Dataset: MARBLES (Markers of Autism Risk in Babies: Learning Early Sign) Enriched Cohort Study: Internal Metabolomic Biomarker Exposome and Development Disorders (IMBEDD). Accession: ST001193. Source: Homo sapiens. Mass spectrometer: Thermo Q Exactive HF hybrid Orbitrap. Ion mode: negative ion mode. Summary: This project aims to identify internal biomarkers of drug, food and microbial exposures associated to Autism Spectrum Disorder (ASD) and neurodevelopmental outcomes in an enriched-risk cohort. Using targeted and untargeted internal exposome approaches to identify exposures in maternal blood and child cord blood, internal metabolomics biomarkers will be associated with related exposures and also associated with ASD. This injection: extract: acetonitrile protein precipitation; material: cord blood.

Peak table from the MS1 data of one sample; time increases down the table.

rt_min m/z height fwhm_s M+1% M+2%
1.08 584.847 5.8e4 1 - -
1.08 460.910 3.9e4 3 - -
1.08 171.028 3.9e4 1 - -
1.08 362.912 6.1e5 12 - -
1.08 308.940 2.9e5 10 - -
1.08 390.943 2.2e5 9 - -
1.08 173.105 9.6e4 27 - -
1.08 330.237 8.0e4 6 - -
1.08 666.812 7.2e4 6 - -
1.08 810.775 6.3e4 7 - -
1.08 284.268 5.4e4 2 - -
1.08 788.772 4.9e4 2 - -
1.08 650.816 4.0e4 2 - -
1.08 365.035 3.6e4 5 - -
1.08 568.834 1.7e5 9 - -
1.08 117.191 1.2e5 3 - -
1.08 364.910 1.0e5 6 - -
1.08 650.837 1.0e5 5 - -
1.08 734.800 6.5e4 4 - -
1.08 266.939 4.9e4 4 - -
1.08 894.737 3.9e4 3 - -
1.09 117.212 2.8e5 1 - -
1.09 117.190 1.8e5 2 - -
1.09 350.895 1.5e5 8 - -
1.09 674.800 1.5e5 7 - -
1.09 720.784 7.7e4 3 - -
1.09 764.791 6.6e4 3 - -
1.09 558.867 6.5e4 2 - -
1.09 608.808 6.1e4 4 - -
1.09 143.979 5.0e4 8 - -
1.09 265.938 1.2e5 13 - -
1.09 434.856 9.0e4 8 - -
1.09 296.923 7.7e4 6 - -
1.09 704.790 7.5e4 5 - -
1.09 197.951 7.0e4 7 - -
1.09 446.894 5.4e4 8 - -
1.09 804.746 5.0e4 4 - -
1.09 225.000 5.0e4 2 - -
1.10 198.946 1.2e5 12 - -
1.10 758.763 1.1e5 6 - -
